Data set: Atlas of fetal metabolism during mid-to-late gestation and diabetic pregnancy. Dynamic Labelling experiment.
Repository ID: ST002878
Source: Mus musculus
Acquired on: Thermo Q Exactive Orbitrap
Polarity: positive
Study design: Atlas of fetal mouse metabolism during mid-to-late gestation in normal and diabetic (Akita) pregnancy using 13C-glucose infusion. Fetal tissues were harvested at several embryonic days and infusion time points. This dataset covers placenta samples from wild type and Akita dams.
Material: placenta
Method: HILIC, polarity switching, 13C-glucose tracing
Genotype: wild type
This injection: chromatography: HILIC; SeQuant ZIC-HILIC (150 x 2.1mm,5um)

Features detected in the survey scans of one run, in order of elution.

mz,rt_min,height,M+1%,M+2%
114.103,13.53,9.4e3,-,-
290.883,13.53,9.0e3,-,-
259.075,13.53,7.9e3,-,-
260.171,13.53,7.3e3,-,-
213.074,13.53,6.8e3,-,-
325.046,13.53,5.9e3,-,-
156.138,13.53,4.9e3,-,-
344.227,13.53,4.6e3,-,-
283.282,13.53,3.7e3,-,-
70.064,13.53,3.2e3,-,-
262.143,13.53,3.2e3,-,-
161.136,13.53,3.2e3,-,-
253.096,13.53,3.1e3,-,-
207.972,13.53,2.9e3,-,-
172.169,13.53,2.9e3,-,-
175.111,13.59,5.3e4,-,-
219.082,13.59,5.0e4,-,-
157.108,13.59,2.0e4,-,-
179.090,13.59,1.4e4,-,-
362.022,13.59,7.8e3,-,-
241.064,13.59,6.1e3,-,-
280.096,13.59,4.8e3,-,-
140.107,13.59,4.7e3,-,-
423.959,13.59,4.6e3,-,-
178.956,13.59,4.0e3,-,-
156.990,13.59,3.7e3,-,-
180.074,13.59,3.6e3,-,-
129.127,13.59,3.4e3,-,-
170.081,13.59,3.0e3,-,-
70.065,13.64,1.2e4,-,-
266.896,13.64,8.4e3,-,-
206.066,13.64,5.3e3,-,-
175.146,13.64,5.0e3,-,-
141.066,13.64,3.8e3,-,-
171.102,13.64,3.7e3,-,-
151.086,13.64,3.5e3,-,-
332.184,13.64,3.4e3,-,-
224.881,13.64,3.4e3,-,-
213.184,13.64,3.2e3,-,-
199.143,13.64,3.0e3,-,-
